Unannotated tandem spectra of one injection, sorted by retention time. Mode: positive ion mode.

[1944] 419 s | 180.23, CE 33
strong (>30%): 133.98 133.01 163.00
medium (5-30%): 135.01 161.90 160.95
weak (<5%): 132.00 150.99 180.11 146.87 152.05 122.86 148.05 136.16

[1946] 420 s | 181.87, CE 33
strong (>30%): 134.07 133.03 135.08
medium (5-30%): 164.01 163.14
weak (<5%): 136.06 162.08 161.00 148.94 165.12

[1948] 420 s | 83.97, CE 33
strong (>30%): 83.89

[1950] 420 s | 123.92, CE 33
strong (>30%): 106.91 123.92
medium (5-30%): 67.79 105.95
weak (<5%): 56.88 95.00

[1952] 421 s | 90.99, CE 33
strong (>30%): 89.90
medium (5-30%): 90.82

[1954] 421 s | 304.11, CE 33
strong (>30%): 286.94
medium (5-30%): 286.22 199.19
weak (<5%): 111.04

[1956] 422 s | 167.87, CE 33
strong (>30%): 150.05 151.09 149.10 120.96 140.02
medium (5-30%): 138.96 121.99 84.01 123.10 134.99 84.96 131.86
weak (<5%): 135.99 130.97

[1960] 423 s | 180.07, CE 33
strong (>30%): 134.08 163.03 132.99
medium (5-30%): 135.02 162.08 132.16 161.07 150.95 146.97
weak (<5%): 180.05 160.43 152.00 147.87 123.03

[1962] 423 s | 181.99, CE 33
strong (>30%): 133.97 133.03 134.97
medium (5-30%): 163.94 163.24 135.97
weak (<5%): 161.93 160.93 164.94 148.99

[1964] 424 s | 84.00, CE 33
strong (>30%): 83.84

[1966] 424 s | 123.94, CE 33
strong (>30%): 106.89 123.94
medium (5-30%): 67.83
weak (<5%): 105.90 56.89 94.90 78.79

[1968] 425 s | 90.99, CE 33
strong (>30%): 90.89
weak (<5%): 72.90

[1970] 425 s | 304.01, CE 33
strong (>30%): 286.94
medium (5-30%): 286.30 199.17
weak (<5%): 111.10 284.71 272.04

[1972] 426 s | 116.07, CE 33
strong (>30%): 83.91 115.91
medium (5-30%): 96.80
weak (<5%): 86.88 99.01 88.03 97.82 69.91 73.85 84.97 55.90 68.80 72.85

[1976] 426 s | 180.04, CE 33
strong (>30%): 133.03 163.07 133.96
medium (5-30%): 135.04 162.14 161.03 132.03 151.07 179.98 146.93
weak (<5%): 151.98 123.08 136.11 160.18

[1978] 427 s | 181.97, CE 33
strong (>30%): 133.93 132.91 134.99
medium (5-30%): 163.91
weak (<5%): 135.96 162.99 161.95 164.94 160.81

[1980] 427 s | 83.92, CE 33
strong (>30%): 83.92

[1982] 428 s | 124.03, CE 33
strong (>30%): 106.92 123.83
medium (5-30%): 67.91
weak (<5%): 106.15 56.87 94.96

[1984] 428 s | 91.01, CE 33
strong (>30%): 89.95
medium (5-30%): 90.96

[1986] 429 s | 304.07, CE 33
strong (>30%): 286.87
medium (5-30%): 199.02 286.19
weak (<5%): 285.35 110.90

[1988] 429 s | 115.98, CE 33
strong (>30%): 83.92 115.89
medium (5-30%): 96.92
weak (<5%): 86.97 87.97 97.92 98.99 84.88 55.98 73.94 69.95 68.97 72.97

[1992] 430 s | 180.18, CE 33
strong (>30%): 133.99 132.98 163.05
medium (5-30%): 135.01 161.87 160.93 131.90
weak (<5%): 151.04 180.08 122.88 152.15 136.04 146.98 136.98

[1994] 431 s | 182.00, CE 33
strong (>30%): 133.94 133.00 135.05
medium (5-30%): 163.97 163.23 135.99
weak (<5%): 162.01 161.00 164.97

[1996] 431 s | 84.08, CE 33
strong (>30%): 83.93
weak (<5%): 83.09

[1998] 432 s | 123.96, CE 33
strong (>30%): 106.88 124.00
medium (5-30%): 67.74
weak (<5%): 106.08 94.93 56.89 78.97

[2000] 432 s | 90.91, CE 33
strong (>30%): 90.92
weak (<5%): 72.93

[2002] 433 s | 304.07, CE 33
strong (>30%): 286.82
medium (5-30%): 199.04
weak (<5%): 285.46 110.94 256.97

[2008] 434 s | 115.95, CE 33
strong (>30%): 83.82 115.96
medium (5-30%): 97.00
weak (<5%): 87.89 86.77 98.04 99.03 55.89 74.00 69.95 84.92 68.85

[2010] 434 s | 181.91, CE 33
strong (>30%): 134.04 132.99 135.00
medium (5-30%): 163.91 163.09
weak (<5%): 135.95 161.95 161.00 165.06 180.12

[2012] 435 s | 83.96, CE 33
strong (>30%): 83.94

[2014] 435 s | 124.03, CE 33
strong (>30%): 106.86 123.93
medium (5-30%): 67.75
weak (<5%): 105.95 56.93 94.93

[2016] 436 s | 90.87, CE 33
strong (>30%): 90.90
weak (<5%): 72.96 72.05 62.92

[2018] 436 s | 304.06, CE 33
strong (>30%): 286.81
medium (5-30%): 199.09 286.20
weak (<5%): 285.35 111.07

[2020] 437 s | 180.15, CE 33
strong (>30%): 133.95 132.93 162.99
medium (5-30%): 134.99 161.97 161.02 131.94
weak (<5%): 150.99 180.12 146.83 122.99 152.10 160.41 135.98

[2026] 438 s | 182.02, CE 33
strong (>30%): 133.94 132.94 134.99
medium (5-30%): 163.87 135.97
weak (<5%): 163.02 161.97 164.91 160.90 180.14

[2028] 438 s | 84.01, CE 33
strong (>30%): 83.82
weak (<5%): 82.84

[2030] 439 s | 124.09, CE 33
strong (>30%): 106.82 124.00
medium (5-30%): 67.87
weak (<5%): 105.85 56.88 94.89

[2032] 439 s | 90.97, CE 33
strong (>30%): 90.91
weak (<5%): 72.95

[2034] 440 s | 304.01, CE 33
strong (>30%): 286.79
medium (5-30%): 199.17
weak (<5%): 110.99 285.05 256.99

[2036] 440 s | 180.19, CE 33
strong (>30%): 134.02 132.98 163.00
medium (5-30%): 134.94 161.84 160.92 131.91
weak (<5%): 151.00 180.08 136.01 152.11 123.05

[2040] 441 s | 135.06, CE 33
strong (>30%): 135.07
medium (5-30%): 88.92 117.86 106.91
weak (<5%): 116.87 115.84 107.90 106.18 73.92 72.95 90.94

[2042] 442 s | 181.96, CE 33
strong (>30%): 134.08 133.09 135.07
medium (5-30%): 163.90 163.26 136.11
weak (<5%): 161.99 165.02 160.98 180.21 152.90

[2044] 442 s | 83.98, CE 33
strong (>30%): 83.83
weak (<5%): 56.01 66.09

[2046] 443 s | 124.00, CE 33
strong (>30%): 106.89 123.90
medium (5-30%): 67.78
weak (<5%): 106.02 94.74 56.95

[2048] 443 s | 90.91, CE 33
strong (>30%): 90.85
weak (<5%): 72.95

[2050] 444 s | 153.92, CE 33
strong (>30%): 135.80
medium (5-30%): 134.86 124.91
weak (<5%): 136.92 125.82 153.94 106.91 109.01 110.91 94.99

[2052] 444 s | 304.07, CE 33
strong (>30%): 286.96
medium (5-30%): 199.17 286.31
weak (<5%): 285.41 111.11

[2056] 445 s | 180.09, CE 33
strong (>30%): 133.94 132.91 162.98 134.96
medium (5-30%): 161.96 160.90 131.91 150.88
weak (<5%): 151.99 180.09 122.97 136.97 135.90 146.99

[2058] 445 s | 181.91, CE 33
strong (>30%): 133.99 132.95 135.05
medium (5-30%): 163.88 136.06
weak (<5%): 163.00 161.99 165.03 160.86 179.07

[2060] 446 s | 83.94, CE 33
strong (>30%): 83.85

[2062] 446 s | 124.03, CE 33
strong (>30%): 106.91 123.91
medium (5-30%): 67.84
weak (<5%): 105.95 56.90 94.82

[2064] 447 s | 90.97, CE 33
strong (>30%): 90.98
weak (<5%): 72.93 61.92

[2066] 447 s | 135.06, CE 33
strong (>30%): 134.98
medium (5-30%): 88.96 117.80 116.98 106.91
weak (<5%): 115.88 107.86 105.90 73.90

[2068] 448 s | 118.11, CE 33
strong (>30%): 118.09
medium (5-30%): 99.87
weak (<5%): 71.97 84.98 100.97 74.84 98.85 83.94 73.83 89.07 89.99

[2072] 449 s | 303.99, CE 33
strong (>30%): 286.97
medium (5-30%): 199.09 286.29 285.48
weak (<5%): 110.93 267.67 256.99 122.98 242.90

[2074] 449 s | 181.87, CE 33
strong (>30%): 133.97 132.96 135.02
medium (5-30%): 163.91 136.08
weak (<5%): 163.02 161.92 160.87 165.04

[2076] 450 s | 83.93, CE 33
strong (>30%): 83.83
weak (<5%): 82.86

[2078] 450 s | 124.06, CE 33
strong (>30%): 106.91 123.91
medium (5-30%): 67.90
weak (<5%): 106.10 56.83 94.90

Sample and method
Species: Nicotiana tabacum
Method: LC-MS positive ion mode, Thermo LTQ
Strain: White Burley
Material: leaf
Title: M-CMV infected Nicotiana tabacum
Accession: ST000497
